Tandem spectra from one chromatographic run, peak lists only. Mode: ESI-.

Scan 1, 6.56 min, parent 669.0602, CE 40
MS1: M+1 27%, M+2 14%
203.087,100|202.079,89|201.071,51|363.996,4|269.765,4|364.998,4|202.980,3|203.053,3|218.968,3|261.138,3|186.928,3|234.952,3|548.639,3|581.023,3

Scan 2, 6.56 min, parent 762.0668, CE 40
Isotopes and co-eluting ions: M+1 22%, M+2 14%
203.088,100|202.079,92|201.072,55|328.060,7|677.090,7|326.045,4|193.061,4|361.905,3|100.921,3|329.246,3|90.998,3|202.028,3

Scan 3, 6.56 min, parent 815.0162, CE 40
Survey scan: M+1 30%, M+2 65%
202.079,100|203.088,92|201.072,52|221.850,3|435.824,3|61.988,3|189.223,3|754.998,3|205.924,3|196.912,3

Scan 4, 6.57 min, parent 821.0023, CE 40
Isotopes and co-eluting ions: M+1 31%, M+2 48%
203.087,100|202.079,90|201.071,49|246.980,8|141.017,5|410.986,4|425.486,3|438.218,3|59.014,3|310.925,3|219.081,3|708.975,3

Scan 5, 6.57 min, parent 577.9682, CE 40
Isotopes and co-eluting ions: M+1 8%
202.079,100|203.088,87|201.072,55|61.989,11|331.960,6|203.052,4|72.054,3|99.011,3

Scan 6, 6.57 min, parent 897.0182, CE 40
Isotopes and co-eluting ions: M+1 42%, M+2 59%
203.087,100|202.079,95|201.071,60|61.989,5|219.082,3|650.605,3|399.695,3

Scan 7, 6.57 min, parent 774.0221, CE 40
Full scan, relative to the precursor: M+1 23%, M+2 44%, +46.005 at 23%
203.087,100|202.079,89|201.071,56|202.977,4|219.084,4|446.225,3|328.058,3|104.059,3|450.473,3

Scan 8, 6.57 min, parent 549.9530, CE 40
203.087,100|202.079,90|201.071,57|78.959,6|334.030,3|392.962,3|278.247,3|324.991,3|211.000,3|59.062,3

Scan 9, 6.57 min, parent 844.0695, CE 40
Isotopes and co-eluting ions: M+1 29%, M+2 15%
203.087,100|202.079,85|201.072,52|268.829,3|203.052,3|347.336,3

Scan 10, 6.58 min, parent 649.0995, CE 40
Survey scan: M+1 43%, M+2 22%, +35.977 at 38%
203.087,100|202.079,88|201.072,54|344.033,5|649.097,4|202.054,3|82.990,3|251.106,3|469.256,3|514.821,3|308.878,3

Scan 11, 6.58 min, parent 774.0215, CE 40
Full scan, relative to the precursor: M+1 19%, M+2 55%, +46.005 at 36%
203.087,100|202.079,96|201.071,61|232.955,5|203.052,3|294.830,3

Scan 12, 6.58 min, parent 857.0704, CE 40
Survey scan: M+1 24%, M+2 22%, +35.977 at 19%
202.079,100|203.087,99|201.071,47|201.031,3|279.808,3|61.988,3|342.346,3|203.053,3|842.805,3|135.072,3|81.080,3

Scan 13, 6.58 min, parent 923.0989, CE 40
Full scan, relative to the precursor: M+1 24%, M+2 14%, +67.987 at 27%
202.079,100|203.087,94|201.072,45|61.988,3|914.261,3|691.959,3|110.089,3|546.690,3|398.936,3

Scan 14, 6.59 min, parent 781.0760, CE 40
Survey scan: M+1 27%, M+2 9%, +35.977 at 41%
203.087,100|202.079,81|201.072,44|123.150,3|602.759,3|356.039,2|55.009,2

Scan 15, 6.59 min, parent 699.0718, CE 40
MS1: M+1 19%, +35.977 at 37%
203.087,100|202.079,95|201.072,46|294.070,4|202.977,3|202.053,3|236.067,3

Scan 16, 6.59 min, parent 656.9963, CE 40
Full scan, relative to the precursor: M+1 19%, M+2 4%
203.087,100|202.079,92|201.071,59|246.982,26|141.017,16|328.985,11|59.014,10|410.989,9|636.043,3|151.067,3|143.047,3|219.115,3

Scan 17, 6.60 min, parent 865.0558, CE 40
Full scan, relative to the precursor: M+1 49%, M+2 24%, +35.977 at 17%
203.087,100|202.079,100|201.072,52|61.989,4|219.080,4|835.765,3|254.975,3|121.039,3|828.683,3|93.056,3|738.225,3|651.068,3

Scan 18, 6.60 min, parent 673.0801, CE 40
203.087,100|202.079,98|201.071,55|246.982,9|141.017,6|219.082,5|59.014,3|63.976,3|282.736,3

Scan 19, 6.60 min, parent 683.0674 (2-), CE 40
203.087,100|202.079,91|201.072,45|202.978,3|349.107,3|101.781,3|292.554,3|57.406,3|131.154,3|59.820,3|226.586,3|773.544,3|55.967,2|131.539,2

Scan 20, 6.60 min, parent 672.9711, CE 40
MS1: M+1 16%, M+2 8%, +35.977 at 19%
203.087,100|202.079,100|201.072,61|246.982,8|328.986,8|141.017,7|59.014,6|219.082,4|92.012,3|185.117,3|125.893,3|503.280,3|354.985,3|411.789,3

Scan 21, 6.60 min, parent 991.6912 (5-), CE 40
203.087,100|202.079,91|201.071,52|2871.979,5|2178.511,4|987.892,3|841.185,3|2861.829,3|232.702,3|54.133,3|141.966,3|96.128,3|529.751,3|467.046,3|440.894,3|113.850,3

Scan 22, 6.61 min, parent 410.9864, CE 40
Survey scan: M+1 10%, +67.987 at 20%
203.087,100|202.079,89|201.071,58|59.014,24|246.982,22|141.017,16|166.028,3|202.979,3

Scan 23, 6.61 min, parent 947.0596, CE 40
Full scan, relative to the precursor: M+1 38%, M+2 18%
203.087,100|202.079,92|201.071,53|61.989,5|203.052,3|190.173,3|743.453,3|127.861,3|879.593,3|107.995,3

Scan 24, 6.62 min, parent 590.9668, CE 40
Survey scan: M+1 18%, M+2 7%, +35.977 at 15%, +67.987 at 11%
203.087,100|202.079,77|201.071,48|141.017,12|59.014,8|246.982,8|328.986,5|155.869,3|65.053,2

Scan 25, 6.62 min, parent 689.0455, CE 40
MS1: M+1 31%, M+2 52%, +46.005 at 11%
203.087,100|202.079,98|201.072,46|383.978,16|232.954,10|561.610,3|625.879,3|107.958,3|52.914,3|202.056,2

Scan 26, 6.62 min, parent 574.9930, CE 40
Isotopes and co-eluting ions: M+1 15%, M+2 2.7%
203.087,100|202.079,80|201.072,45|246.981,20|328.985,17|141.017,16|59.014,13|141.030,3|219.134,3

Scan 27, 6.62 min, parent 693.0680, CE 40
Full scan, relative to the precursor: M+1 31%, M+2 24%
203.087,100|202.079,89|201.072,57|261.156,3|227.128,3|167.045,3|85.980,3|309.111,3

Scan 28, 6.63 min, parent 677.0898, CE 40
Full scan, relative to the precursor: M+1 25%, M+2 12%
203.087,100|202.079,96|201.071,47|328.058,11|326.045,8|677.091,6|167.044,4|236.067,4|181.059,4|193.060,3|150.018,3|202.977,3|219.083,3|207.038,2|238.082,2|202.042,2

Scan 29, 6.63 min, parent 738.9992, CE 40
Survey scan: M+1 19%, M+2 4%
203.087,100|202.079,93|201.071,50|246.981,12|141.017,7|410.987,7|328.985,6|59.014,6|219.081,4|202.978,2|201.095,2

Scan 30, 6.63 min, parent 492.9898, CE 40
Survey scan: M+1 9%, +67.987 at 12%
203.087,100|202.079,95|201.072,47|59.014,8|141.017,8|246.982,7|328.986,3|202.053,3|219.083,3|202.978,3

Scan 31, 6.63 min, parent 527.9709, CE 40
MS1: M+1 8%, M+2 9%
203.087,100|202.079,88|201.072,51|78.959,4|158.926,4|429.991,3|219.083,3|134.047,2|202.977,2

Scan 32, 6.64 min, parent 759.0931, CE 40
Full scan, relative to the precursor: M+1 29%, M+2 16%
203.087,100|202.079,92|201.072,52|219.082,5|61.989,3

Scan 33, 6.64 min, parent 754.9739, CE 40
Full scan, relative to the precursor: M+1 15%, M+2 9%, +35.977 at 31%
203.087,100|202.079,92|201.071,62|246.982,6|141.017,4|410.992,3|59.014,3|328.985,3|219.082,3|201.095,2|202.977,2|606.945,2

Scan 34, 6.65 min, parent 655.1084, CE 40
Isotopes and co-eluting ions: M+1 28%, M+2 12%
203.087,100|202.079,97|201.072,55|306.077,7|655.108,3|236.065,3|61.988,3|202.979,3|219.081,3|167.045,3|128.036,2|328.059,2

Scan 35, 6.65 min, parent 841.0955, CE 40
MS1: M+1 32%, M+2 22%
203.087,100|202.079,89|201.071,51|219.081,3

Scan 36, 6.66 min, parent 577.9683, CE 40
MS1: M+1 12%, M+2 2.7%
203.087,100|202.079,93|201.072,53|61.989,10|331.961,5|219.082,5|143.991,4|249.956,3|535.966,2

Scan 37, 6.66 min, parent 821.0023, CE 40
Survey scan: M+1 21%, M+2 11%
203.087,100|202.079,88|201.071,51|246.981,8|410.988,4|141.017,3|59.014,3|202.977,2|756.427,2

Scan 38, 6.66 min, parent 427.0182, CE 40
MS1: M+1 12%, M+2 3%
203.087,100|202.079,84|201.072,50|59.014,10|141.017,8|202.977,4|219.081,3|319.211,2

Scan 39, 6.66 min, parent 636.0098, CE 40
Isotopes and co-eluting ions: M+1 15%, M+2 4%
203.087,100|202.079,95|201.072,50|61.989,9|143.992,5|202.978,4|219.083,3

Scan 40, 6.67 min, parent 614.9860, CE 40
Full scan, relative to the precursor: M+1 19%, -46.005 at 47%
203.087,100|202.079,90|201.072,51|246.981,3|219.081,3|141.017,2|203.053,2

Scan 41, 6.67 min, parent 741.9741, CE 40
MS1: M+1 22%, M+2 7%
202.079,100|203.087,98|201.071,61|61.989,9|413.961,5|143.992,4|219.080,3|353.027,3|119.042,3|62.981,3

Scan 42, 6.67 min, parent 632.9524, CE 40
203.087,100|202.079,96|201.072,53|141.017,15|59.014,15|116.972,4|326.043,4|167.044,3|222.937,3|292.039,3|236.063,3|115.059,3|203.034,2|67.891,2

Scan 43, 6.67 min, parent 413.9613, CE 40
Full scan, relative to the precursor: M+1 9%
203.087,100|202.079,87|201.071,51|61.988,7|201.093,4|202.978,3|249.956,3|123.881,3|161.981,2|79.914,2

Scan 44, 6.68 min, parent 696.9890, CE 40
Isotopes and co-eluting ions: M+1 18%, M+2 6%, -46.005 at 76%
203.087,100|202.079,95|201.072,55|141.018,4|59.014,4|328.985,4|246.980,3|219.081,3|526.756,3|203.052,3|374.890,3|508.811,3|189.020,3|316.054,3|364.125,2|66.990,2|202.979,2

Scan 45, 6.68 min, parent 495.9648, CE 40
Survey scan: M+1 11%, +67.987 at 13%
203.087,100|202.079,90|201.072,54|61.988,11|450.797,3|249.958,3

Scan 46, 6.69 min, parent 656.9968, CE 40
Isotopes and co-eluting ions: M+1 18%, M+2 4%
202.079,100|203.087,99|201.071,50|246.982,23|141.017,20|328.986,18|59.014,18|410.987,9|430.297,3|479.495,3|86.974,2|190.874,2|273.104,2|203.052,2|113.042,2|52.920,2|81.003,2

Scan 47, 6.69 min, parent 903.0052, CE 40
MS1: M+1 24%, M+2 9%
202.079,100|203.087,100|201.072,50|61.989,6|141.018,4|246.981,4|202.053,3|202.977,3|868.745,3|570.912,2|554.335,2|108.897,2

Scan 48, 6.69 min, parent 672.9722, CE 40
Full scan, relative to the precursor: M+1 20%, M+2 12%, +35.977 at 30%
203.087,100|202.079,89|201.072,50|246.983,11|328.986,8|141.018,8|59.014,7|410.991,3|558.758,3|606.938,2|219.081,2|71.049,2

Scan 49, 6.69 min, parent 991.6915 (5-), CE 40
203.087,100|202.079,86|201.071,55|2871.663,4|982.684,4|2610.301,3|991.701,3|2254.684,3|2868.569,3|2038.470,3|146.968,3|421.404,2|191.263,2|65.101,2

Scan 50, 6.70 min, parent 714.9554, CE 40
203.087,100|202.079,97|201.071,62|141.018,5|59.014,5|222.938,3|319.898,3|325.765,3|512.027,3

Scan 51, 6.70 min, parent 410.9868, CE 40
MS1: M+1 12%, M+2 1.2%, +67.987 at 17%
203.087,100|202.079,91|201.072,50|59.014,22|246.982,19|141.017,19|328.985,3|202.978,3|263.882,3

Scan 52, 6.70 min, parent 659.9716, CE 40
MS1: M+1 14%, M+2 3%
203.087,100|202.079,98|201.071,56|61.988,12|331.959,10|219.082,4|249.957,4|201.049,4|143.991,4|520.575,3|273.969,2|594.219,2

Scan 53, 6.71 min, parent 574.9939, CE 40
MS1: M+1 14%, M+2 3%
203.087,100|202.079,95|201.072,59|328.985,26|246.981,25|141.017,23|59.014,18|219.081,4|155.840,3|537.354,3|73.956,3

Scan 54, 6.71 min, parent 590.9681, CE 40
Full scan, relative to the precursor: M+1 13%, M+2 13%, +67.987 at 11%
203.087,100|202.079,87|201.072,48|141.017,15|59.014,13|328.986,8|246.982,6|421.786,3|489.150,3|273.897,3

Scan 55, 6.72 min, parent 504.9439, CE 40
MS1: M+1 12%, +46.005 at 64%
203.087,100|202.079,86|201.072,58|78.959,5|158.926,5|406.968,5|123.038,3|496.332,3

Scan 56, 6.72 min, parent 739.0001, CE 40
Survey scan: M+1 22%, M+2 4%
203.087,100|202.079,89|201.072,62|246.981,19|410.987,13|141.017,12|328.985,11|59.014,8|318.666,3|137.138,3|202.979,3|61.989,3|85.115,3

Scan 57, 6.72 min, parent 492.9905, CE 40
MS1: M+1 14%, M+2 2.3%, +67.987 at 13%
203.088,100|202.079,88|201.072,58|246.981,17|141.018,13|328.986,12|59.014,12|203.053,4|423.981,3|150.978,3|136.085,3|157.862,3|62.974,3

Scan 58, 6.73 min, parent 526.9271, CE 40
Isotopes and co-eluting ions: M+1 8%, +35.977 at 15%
203.087,100|202.079,95|201.072,54|158.926,5|78.959,4|202.053,4|512.368,3|112.050,3|134.049,2

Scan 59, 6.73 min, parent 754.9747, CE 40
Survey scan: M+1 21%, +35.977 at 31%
203.087,100|202.079,94|201.072,60|246.983,12|410.987,7|141.017,5|328.990,5|59.014,3|287.229,3|486.784,3|103.973,2

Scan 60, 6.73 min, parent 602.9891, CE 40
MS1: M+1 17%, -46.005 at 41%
203.088,100|202.079,93|201.072,54|59.014,5|203.052,4|356.978,4|274.975,4|192.975,4|141.017,3|595.757,3|188.864,3|485.408,3

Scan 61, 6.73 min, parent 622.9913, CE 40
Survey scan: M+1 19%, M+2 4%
202.079,100|203.087,99|201.071,58|78.959,5|203.052,4|202.977,3|54.957,3|201.032,3

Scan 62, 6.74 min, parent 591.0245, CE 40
203.087,100|202.079,95|201.071,61|141.017,14|59.014,10|328.985,9|246.983,9|70.884,3

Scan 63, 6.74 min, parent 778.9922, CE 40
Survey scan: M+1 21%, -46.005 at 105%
203.087,100|202.079,88|201.072,50|246.982,5|219.082,4|474.335,3|116.129,3|567.869,3|59.014,3|449.340,3|194.960,3|286.974,3|80.056,3|326.028,3|137.021,2

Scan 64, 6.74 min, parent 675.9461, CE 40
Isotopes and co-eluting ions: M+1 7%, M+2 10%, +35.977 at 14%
202.079,100|203.087,95|201.071,50|61.989,10|249.958,4|155.005,3|373.991,3|611.138,3|203.052,3|400.250,3|151.967,3

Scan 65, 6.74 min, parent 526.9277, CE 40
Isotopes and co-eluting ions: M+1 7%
203.087,100|202.079,80|201.071,58|202.055,5|78.959,4|203.051,3|375.790,3|110.011,3|165.145,3|329.906,3|184.133,3|481.702,2

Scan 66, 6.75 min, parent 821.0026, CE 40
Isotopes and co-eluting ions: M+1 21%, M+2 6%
202.079,100|203.087,100|201.072,61|246.982,15|141.017,11|61.989,7|410.988,7|328.985,5|219.083,5|59.014,5|565.267,4|145.875,3|202.979,3|748.247,3|185.195,3|52.078,3|258.000,3

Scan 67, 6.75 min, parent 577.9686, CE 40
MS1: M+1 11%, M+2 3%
203.087,100|202.079,89|201.072,64|61.988,21|331.961,12|143.992,5|249.955,5|219.080,4|286.967,3|544.285,3|508.777,3|141.089,3

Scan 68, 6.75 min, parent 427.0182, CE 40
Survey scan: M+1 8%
203.087,100|202.079,98|201.072,50|141.017,24|59.014,18|165.848,3|202.058,2

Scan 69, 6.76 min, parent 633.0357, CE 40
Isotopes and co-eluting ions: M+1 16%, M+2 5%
203.087,100|202.079,96|201.071,57|61.988,17|143.992,6|103.080,3|203.051,3|202.979,3

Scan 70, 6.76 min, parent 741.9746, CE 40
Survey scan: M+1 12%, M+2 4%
203.087,100|202.079,97|201.071,64|61.989,8|219.082,4|203.052,3|331.960,3|249.955,3|643.543,3|691.995,3|61.931,3|138.990,3|202.979,3|214.231,3

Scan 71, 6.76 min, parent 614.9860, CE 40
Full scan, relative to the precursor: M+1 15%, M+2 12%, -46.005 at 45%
203.087,100|202.079,85|201.071,42|59.014,6|246.981,5|328.985,4|219.082,4|204.969,4|363.973,3|141.016,3|321.665,3|337.993,3

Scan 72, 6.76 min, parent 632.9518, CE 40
203.087,100|202.079,96|201.071,60|141.017,25|59.014,21|222.937,7|116.972,5|372.443,4|305.021,3|155.829,3

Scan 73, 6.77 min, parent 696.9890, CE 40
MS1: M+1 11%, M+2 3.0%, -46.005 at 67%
203.087,100|202.079,91|201.071,54|246.983,7|59.014,6|328.986,5|141.017,4|204.971,4|623.375,4|643.574,4|202.978,4|560.403,3|615.185,3|673.268,3|477.656,3|215.137,3|188.939,3

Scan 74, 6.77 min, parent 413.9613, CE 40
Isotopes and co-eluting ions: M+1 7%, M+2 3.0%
203.088,100|202.079,87|201.072,46|61.988,14|203.052,4|202.978,3|130.156,3|303.817,3|112.007,3

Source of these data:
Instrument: Thermo Orbitrap Exploris 120
Sample: run type: pooled QC; method: QC scan range m/z 390-1050; material: Colon; chromatography: HILIC; Atlantis Premier BEH Z-HILIC Column (2.1 × 100 mm, 1.7 μm)
Project: Untargeted metabolomics of the colon tissues from TIGARf/f mice and TIGARf/fVil1-Cre mice
